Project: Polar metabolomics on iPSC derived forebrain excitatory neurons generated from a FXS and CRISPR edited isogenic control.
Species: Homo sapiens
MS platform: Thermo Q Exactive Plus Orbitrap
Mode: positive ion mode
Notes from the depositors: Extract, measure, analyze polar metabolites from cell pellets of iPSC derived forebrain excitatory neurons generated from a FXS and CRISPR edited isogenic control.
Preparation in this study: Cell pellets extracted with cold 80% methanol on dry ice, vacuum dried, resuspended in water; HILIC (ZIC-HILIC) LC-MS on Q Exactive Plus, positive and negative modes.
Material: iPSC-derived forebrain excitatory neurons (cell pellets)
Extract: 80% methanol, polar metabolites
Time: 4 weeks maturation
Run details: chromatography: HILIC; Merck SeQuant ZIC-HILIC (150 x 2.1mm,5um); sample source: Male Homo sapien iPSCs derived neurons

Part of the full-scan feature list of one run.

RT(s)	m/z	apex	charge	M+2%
111	532.355	5.2e5	1	-
112	812.544	1.2e6	1	-
112	627.535	1.2e6	1	20
112	504.324	1.2e6	1	6
112	708.512	8.9e5	1	14
112	904.591	6.3e5	1	24
112	790.560	6.3e5	1	30
112	814.558	6.1e5	1	20
114	663.454	6.0e6	1	12
114	768.554	2.5e6	1	23
114	680.480	2.1e6	1	11
114	752.559	8.9e5	1	-
114	538.520	8.1e5	1	-
114	796.584	6.3e5	1	-
114	766.538	6.2e5	1	-
114	750.544	5.7e5	1	-
114	801.552	5.2e5	1	-
114	724.528	4.9e5	1	20
115	836.616	9.1e5	1	-
116	760.585	1.9e7	1	14
116	758.569	7.4e6	1	-
116	786.600	5.7e6	1	-
116	810.600	5.0e6	1	-
116	782.569	4.6e6	1	-
116	784.584	3.3e6	1	-
116	808.585	3.1e6	1	-
116	84.509	9.5e5	-	-
116	838.630	6.2e5	1	-
118	756.553	1.5e6	1	-
118	780.553	8.5e5	1	-
118	300.199	7.7e5	2	-
118	338.341	6.7e5	1	-
118	754.537	5.8e5	1	-
119	732.554	9.9e6	1	-
119	706.538	4.2e6	1	10
119	449.312	3.4e6	1	-
119	730.538	2.2e6	1	-
119	184.073	9.5e5	-	-
119	704.523	9.1e5	1	-
121	393.286	1.2e7	1	3
121	734.569	1.0e7	1	10
121	376.259	7.7e6	1	3
121	788.615	2.6e6	1	-
121	104.107	2.3e6	-	-
121	400.305	1.5e6	1	-
121	444.332	1.5e6	1	-
121	356.279	1.2e6	1	-
121	488.358	7.5e5	1	-
121	449.348	6.9e5	1	-
121	421.317	6.7e5	1	-
121	746.568	6.1e5	-	-
121	330.227	5.7e5	-	-
121	295.190	5.5e5	-	-
121	378.212	4.8e5	-	-
122	432.238	4.3e6	1	-
122	267.123	2.8e6	1	-
122	119.049	1.5e6	1	-
122	237.112	6.7e5	-	-
124	387.180	2.9e7	1	3
124	404.206	9.6e6	1	4
124	105.070	4.4e6	1	-
124	243.183	3.0e6	2	-
124	121.065	1.8e6	1	-
124	369.169	7.8e5	1	-
124	91.055	7.5e5	-	-
124	281.102	6.7e5	-	-
124	98.984	5.2e5	-	-
124	109.101	5.1e5	-	-
124	265.107	5.1e5	-	-
124	334.186	5.0e5	-	-
124	113.060	4.9e5	-	-
125	316.212	3.1e6	1	-
125	703.574	2.7e6	1	12
125	219.138	2.3e6	1	-
125	283.118	2.2e6	1	-
125	520.509	2.1e6	1	-
125	530.324	1.4e6	1	-
125	118.065	9.0e5	-	-
125	403.175	8.0e5	1	-
125	763.601	7.8e5	1	-
125	402.248	5.8e5	-	-
125	420.202	5.2e5	-	-
125	95.086	4.8e5	-	-
126	731.606	6.8e5	1	-
126	176.995	6.1e5	-	-
126	97.029	5.6e5	-	-
128	470.143	1.7e8	1	4
128	206.104	3.3e7	1	-
128	136.062	1.1e7	1	-
128	265.047	7.9e6	1	-
128	939.279	4.6e6	1	12
128	254.160	1.5e6	-	-
128	298.186	9.3e5	-	-
128	228.196	7.6e5	-	-
128	401.159	6.7e5	1	-
128	269.138	5.4e5	-	-
128	207.101	5.4e5	-	-
128	274.165	5.2e5	-	-
129	284.206	1.9e8	1	1
129	267.180	1.4e7	1	1
129	328.233	2.9e6	1	-
129	502.292	1.6e6	1	-
129	255.159	1.3e6	1	-
129	98.985	1.3e6	-	-
129	492.125	1.2e6	1	-
129	177.112	7.0e5	-	-
129	237.133	5.8e5	-	-
129	111.081	5.6e5	-	-
129	320.207	5.2e5	-	-
129	165.091	4.8e5	-	-
131	240.180	2.3e8	1	1
131	223.154	6.3e7	1	1
131	103.076	2.1e7	1	-
131	147.102	9.6e6	1	-
131	268.212	2.2e6	-	-
131	279.093	1.2e6	1	-
131	191.128	1.1e6	-	-
131	312.238	9.9e5	-	-
131	241.178	8.3e5	-	-
131	241.165	7.8e5	-	-
131	97.065	7.2e5	-	-
132	289.162	8.9e6	1	-
132	86.097	7.7e6	-	-
132	104.107	6.3e6	-	-
132	245.136	3.0e6	1	-
132	305.136	2.5e6	1	9
132	261.110	9.4e5	-	-
134	520.338	5.9e5	-	-
135	123.081	1.7e6	1	-
135	496.339	1.1e6	1	-
135	115.076	5.5e5	-	-
138	253.164	4.7e6	1	-
138	270.191	3.1e6	1	-
138	177.127	2.1e6	1	-
139	104.107	6.6e6	-	-
139	275.146	5.8e5	-	-
141	89.060	1.2e6	-	-
141	476.306	5.0e5	1	-
142	209.138	4.6e7	1	1
142	226.165	5.9e6	1	-
142	226.180	4.1e6	1	-
142	231.120	3.6e6	1	-
142	133.086	1.5e6	1	-
142	244.191	1.4e6	1	-
142	432.280	7.5e5	1	-
142	163.112	6.7e5	-	-
142	254.196	5.6e5	-	-
142	130.086	5.1e5	-	-
142	247.094	4.9e5	-	-
142	174.113	4.8e5	-	-
144	165.031	1.8e6	1	-
144	309.148	7.9e5	-	-
144	388.254	7.6e5	1	-
144	343.295	6.2e5	1	-
144	417.154	5.1e5	1	-
146	165.112	2.7e6	1	-
146	344.228	7.9e5	1	-
146	149.096	5.0e5	-	-
146	131.086	5.0e5	-	-
149	302.196	1.8e6	1	-
149	192.160	1.0e6	1	-
149	283.175	5.9e5	-	-
151	239.149	1.4e6	-	-
151	239.139	8.2e5	-	-
151	280.154	6.1e5	-	-
152	307.115	6.5e5	1	-
154	195.123	2.6e6	1	-
154	116.071	8.6e5	-	-
154	174.149	6.8e5	-	-
155	95.061	6.2e5	-	-
159	114.092	2.0e7	1	-
161	400.101	1.5e7	1	2
161	422.083	5.4e5	-	-
162	181.026	2.7e6	1	-
164	198.053	4.9e5	-	-
167	104.107	1.3e7	1	-
167	120.102	6.2e5	-	-
168	83.061	4.8e5	-	-
170	338.146	3.0e6	1	2
174	151.096	1.0e6	1	-
178	74.097	4.3e6	-	-
180	73.077	1.2e6	-	-
180	97.076	9.2e5	-	-
180	95.061	5.9e5	-	-
181	224.114	1.1e7	1	-
181	154.072	1.4e6	1	-
187	86.097	6.6e6	-	-
187	120.102	6.2e5	-	-
193	202.180	1.5e6	1	-
193	116.071	6.9e5	-	-
194	74.097	3.9e6	-	-
194	73.077	1.0e6	-	-
194	95.061	5.8e5	-	-
194	83.061	4.8e5	-	-
198	123.055	1.1e7	1	-
198	250.107	5.4e5	1	-
203	95.061	5.5e5	-	-
204	90.092	8.9e5	-	-
204	167.093	7.8e5	-	-
210	216.123	1.5e6	1	-
